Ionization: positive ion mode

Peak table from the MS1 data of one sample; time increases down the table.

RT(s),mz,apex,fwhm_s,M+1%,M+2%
916,757.419,1.2e2,6,50,-
916,673.271,9.2e1,5,-,-
916,149.023,7.7e1,47,-,-
916,743.482,7.0e1,4,-,-
916,765.469,7.0e1,7,-,-
916,711.352,6.9e1,7,-,-
916,660.259,6.5e1,4,-,-
916,804.488,5.5e1,3,-,-
916,410.203,3.4e1,6,-,-
916,697.281,2.9e1,5,-,-
916,762.487,1.2e2,6,48,-
916,627.279,1.1e2,9,-,-
916,655.272,1.1e2,8,-,-
916,640.269,9.1e1,8,-,-
916,806.547,8.6e1,3,-,-
916,861.545,7.2e1,4,-,-
916,596.023,6.3e1,4,-,-
916,702.471,6.3e1,9,-,-
916,1213.539,5.8e1,4,-,-
916,593.861,5.5e1,4,-,-
916,807.529,4.9e1,4,-,-
916,805.514,2.9e1,2,-,-
917,642.271,1.2e2,5,-,-
917,607.267,1.2e2,5,-,-
917,595.488,1.2e2,7,-,-
917,615.259,1.1e2,7,-,-
917,409.202,6.0e1,7,-,-
917,730.457,5.5e1,7,-,-
917,501.368,5.5e1,7,-,-
917,751.396,5.0e1,9,-,-
917,707.267,3.5e1,5,-,-
917,650.198,2.9e1,5,-,-
917,596.492,8.2e1,6,-,-
917,699.407,6.6e1,13,-,-
917,818.464,6.5e1,8,-,-
917,649.203,4.5e1,5,-,-
917,545.404,3.5e1,14,-,-
917,606.249,3.2e1,4,-,-
917,847.478,3.2e1,4,-,-
918,752.476,1.1e2,4,57,-
918,790.493,8.8e1,7,-,-
918,594.007,6.3e1,3,88,-
918,822.537,5.4e1,6,45,-
918,678.368,3.6e1,6,-,-
918,715.376,3.2e1,4,-,-
918,715.212,5.0e1,6,-,-
918,631.238,4.9e1,9,-,-
918,270.279,3.8e1,21,-,-
918,598.406,3.7e1,4,-,-
918,883.514,3.6e1,3,-,-
919,658.265,8.6e1,4,-,-
919,610.275,6.4e1,7,-,-
919,718.404,4.6e1,9,-,-
920,611.289,9.4e1,5,43,24
920,705.420,8.7e1,15,-,-
920,719.416,7.4e1,4,-,-
920,753.493,5.5e1,4,-,-
920,700.458,4.7e1,8,-,-
920,706.433,4.3e1,5,-,-
920,404.222,3.9e1,14,-,-
920,651.275,3.5e1,6,-,-
920,1021.553,3.1e1,3,-,-
920,1006.578,8.4e1,6,-,-
920,740.515,5.5e1,9,-,-
920,729.453,5.0e1,9,-,-
920,517.378,3.7e1,4,-,-
920,457.356,3.4e1,6,-,-
921,1000.632,7.8e1,7,-,-
921,803.479,7.2e1,7,-,-
921,775.526,6.7e1,3,-,-
921,177.053,5.7e1,22,-,-
921,758.571,4.1e1,12,-,-
921,845.469,3.6e1,4,-,-
921,675.455,2.9e1,3,-,-
921,713.452,4.4e1,14,-,-
921,307.226,4.1e1,7,-,-
922,1005.581,1.3e2,7,-,-
922,800.481,1.2e2,6,-,-
922,795.517,5.2e1,3,-,-
922,840.548,5.0e1,5,-,-
922,717.403,4.1e1,4,-,-
922,628.463,3.8e1,5,-,-
922,823.461,9.7e1,4,-,-
922,759.427,8.9e1,7,-,-
922,756.547,8.2e1,9,53,-
922,425.209,6.2e1,6,44,-
922,585.445,6.1e1,11,-,-
922,834.474,5.7e1,6,-,-
922,1001.627,5.4e1,6,-,-
922,381.262,5.1e1,5,-,-
922,381.155,5.1e1,6,-,-
922,899.433,3.9e1,5,-,-
922,470.287,3.6e1,6,-,-
922,547.373,3.3e1,4,-,-
923,743.392,1.2e2,4,-,-
923,709.386,1.1e2,4,-,-
923,893.572,9.4e1,6,71,-
923,714.477,8.3e1,10,67,-
923,788.492,8.1e1,10,-,-
923,793.477,6.6e1,5,-,-
